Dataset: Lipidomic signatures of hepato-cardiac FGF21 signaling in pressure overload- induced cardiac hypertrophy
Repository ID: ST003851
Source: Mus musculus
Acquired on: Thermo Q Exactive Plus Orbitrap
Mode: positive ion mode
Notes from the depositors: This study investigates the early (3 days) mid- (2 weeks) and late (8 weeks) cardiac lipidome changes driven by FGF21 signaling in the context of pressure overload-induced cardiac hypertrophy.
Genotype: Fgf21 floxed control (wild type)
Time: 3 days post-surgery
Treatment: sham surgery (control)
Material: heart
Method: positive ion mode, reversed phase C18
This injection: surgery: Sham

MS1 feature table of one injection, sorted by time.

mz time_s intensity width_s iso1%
906.6467 589 1.2e5 17 -
743.5809 589 7.5e4 7 -
777.6467 590 4.2e5 11 49
1486.1208 590 2.0e5 9 86
668.6196 590 9.6e4 14 -
790.5350 591 1.7e6 22 -
758.6065 591 2.3e5 18 53
748.5303 591 2.0e5 15 -
836.5455 591 1.0e5 18 -
1283.8192 591 8.9e4 7 -
907.6718 592 3.7e5 18 -
653.5509 592 2.6e5 10 48
793.5913 592 2.6e5 25 -
208.1331 592 1.2e5 331 -
886.5712 592 9.9e4 14 -
284.3306 592 7.9e4 37 -
892.6524 593 2.7e5 29 -
625.6438 593 1.5e5 49 -
895.6910 593 1.3e5 9 57
540.5350 593 1.3e5 12 43
881.6724 594 1.9e5 10 73
195.1225 594 1.7e5 27 -
822.5995 594 1.7e5 10 66
767.6043 596 1.7e5 16 -
846.6593 596 8.1e4 15 -
774.5431 596 7.3e4 15 -
776.6287 596 7.0e4 7 -
816.5516 597 7.7e5 11 46
870.5978 597 6.6e5 15 53
617.5142 597 3.7e5 9 42
337.2731 597 2.2e5 10 -
608.5250 597 1.4e5 12 40
812.5191 597 1.3e5 16 -
599.5034 597 1.1e5 10 -
806.6355 597 9.4e4 14 42
500.3707 597 7.1e4 36 -
288.1801 597 6.9e4 231 -
639.4960 598 9.4e5 8 41
796.6213 598 9.0e5 23 56
662.5721 598 6.2e5 10 43
171.1490 598 6.0e5 28 -
624.6402 598 3.7e5 51 -
655.4699 598 3.0e5 8 48
718.6349 598 1.2e5 7 48
661.5513 598 9.8e4 8 -
416.3729 598 8.8e4 33 -
838.5342 598 8.4e4 8 -
334.2217 598 8.3e4 51 -
420.2586 598 8.3e4 39 -
676.5876 600 2.6e5 8 51
740.5572 600 1.5e5 14 42
628.7827 600 1.2e5 15 -
392.2636 600 8.3e4 28 -
856.5818 601 2.8e5 14 51
828.5512 601 2.3e5 10 53
812.6595 601 1.9e5 10 -
943.1712 601 8.7e4 17 58
815.5397 601 7.4e4 14 -
434.2744 601 7.1e4 31 -
162.0759 602 1.7e5 231 -
606.6711 602 1.2e5 22 -
582.5929 602 1.2e5 37 43
737.5474 602 9.9e4 32 -
606.4202 602 9.7e4 24 87
596.6088 602 9.6e4 33 -
629.1175 602 1.3e5 13 -
772.5864 603 4.7e5 12 53
842.6036 603 4.3e5 10 53
716.5081 603 3.4e5 12 88
814.5363 603 1.3e5 13 -
1432.0058 603 1.1e5 10 76
366.2480 603 9.7e4 23 -
813.6632 603 9.0e4 12 -
171.1853 604 8.9e5 35 -
478.0071 604 1.4e5 10 85
728.5600 604 1.3e5 16 54
225.2089 604 9.0e4 9 -
316.2113 604 7.2e4 26 -
884.6132 605 3.1e5 8 58
804.5910 606 1.6e5 15 -
767.5769 606 1.4e5 22 -
788.5172 606 1.2e5 7 -
858.5774 606 1.1e5 11 -
406.2794 606 9.1e4 35 -
766.5363 607 9.0e5 11 44
858.5974 607 5.6e5 13 51
920.6846 607 2.0e5 12 62
802.6439 607 1.6e5 11 56
714.5435 609 4.5e5 13 40
846.6366 609 2.9e5 19 69
874.5716 609 9.2e4 30 -
1488.0969 610 8.1e5 8 90
782.5100 610 7.0e4 9 -
790.6089 612 1.8e6 18 51
775.5890 612 1.0e6 11 -
894.6687 612 7.4e5 20 57
831.6589 612 2.6e5 14 45
845.6729 612 2.1e5 11 70
880.6521 612 1.3e5 20 62
432.2375 612 8.6e4 26 -
834.5828 614 1.5e6 12 47
603.5343 614 7.5e5 11 49
797.6517 614 4.9e5 12 51
894.6455 614 1.1e5 11 -
831.6415 614 8.1e4 30 -
290.1593 614 7.7e4 103 -
184.0730 616 1.4e6 10 7
635.5396 616 1.2e6 12 54
526.2923 616 9.3e5 12 27
508.2816 616 7.8e5 12 33
878.6816 616 5.0e5 13 32
790.5741 616 4.3e5 20 54
986.1709 616 2.3e5 12 -
814.5146 616 2.3e5 17 -
758.5296 616 1.6e5 5 -
888.6469 616 1.6e5 14 81
703.5742 616 1.2e5 11 -
776.3148 616 1.0e5 10 -
242.2587 616 1.0e5 243 -
711.5763 616 8.9e4 8 -
546.3995 616 7.6e4 28 -
863.6617 617 1.6e6 11 63
385.2728 617 3.0e5 13 -
392.2917 617 2.5e5 11 39
658.1181 617 2.4e5 11 -
1496.1399 617 1.6e5 12 -
877.6567 617 1.6e5 10 -
194.2634 617 1.5e5 7 -
986.6722 617 1.4e5 14 -
493.3380 617 8.8e4 12 -
194.2612 617 7.4e4 8 -
170.1173 617 7.3e4 27 -
206.1021 617 7.0e4 87 -
758.5454 618 2.7e5 7 -
782.5679 619 1.8e6 13 52
877.6783 619 8.4e5 14 -
638.6558 619 2.5e5 61 46
823.6392 619 2.3e5 15 -
710.5724 619 1.2e5 15 -
891.6939 619 1.1e5 10 -
870.6469 619 9.4e4 10 -
872.6742 619 8.4e4 19 -
304.1751 619 7.1e4 196 -
801.5489 619 7.0e4 19 -
552.5346 620 1.2e6 9 31
534.5240 620 7.5e5 9 37
657.4491 620 3.7e5 7 74
829.6783 620 3.2e5 11 56
985.6695 620 1.8e5 10 -
639.6399 620 1.4e5 7 -
849.6012 620 1.3e5 9 -
596.5723 620 8.6e4 6 -
165.0909 620 7.8e4 171 -
764.6168 620 7.4e4 10 -
796.6097 621 5.8e5 11 -
194.1175 621 5.4e5 216 -
1497.1428 621 1.2e5 12 -
224.1279 622 1.6e6 228 17
870.6686 622 5.8e5 20 53
372.2223 622 9.1e4 231 -
503.3196 622 7.4e4 58 -
815.5183 623 1.1e5 20 -
824.5562 623 1.1e5 9 57
856.6523 623 9.8e4 20 -
508.8968 623 9.5e4 9 54
833.4767 623 7.6e4 13 -
610.5879 623 7.4e4 7 -
665.5508 625 1.2e5 15 -
540.5348 625 1.0e5 12 -
907.6900 625 1.0e5 11 -
770.6072 625 9.1e5 16 -
210.1963 625 1.2e5 236 -
685.5609 625 1.1e5 9 -
582.5932 625 1.0e5 24 -
816.5894 625 9.3e4 26 -
852.6576 625 7.1e4 9 -
1087.7380 626 3.0e5 10 71
893.6744 626 1.7e5 11 -
957.6742 626 1.1e5 9 63
772.5875 626 1.0e5 12 -
818.6372 626 7.7e4 36 -
195.1225 627 1.6e5 21 -
743.5769 627 8.8e4 30 -
1174.8424 627 7.7e4 8 74
828.5513 628 7.8e5 13 51
584.5613 628 1.1e5 11 -
844.5244 628 7.6e4 12 -
772.6142 628 7.1e4 13 -
1109.7202 629 9.0e4 9 79
1145.7911 629 8.7e4 7 -
827.6259 630 2.3e5 16 -
850.5336 630 1.1e5 12 42
778.6435 630 8.6e4 14 -
1237.8149 631 2.2e5 12 70
882.6693 632 2.2e5 13 62
742.5737 632 2.0e5 21 -
1259.7968 632 8.2e4 7 64
164.1433 633 4.3e5 300 -
804.6596 633 9.1e4 34 53
826.6231 634 1.1e6 16 -
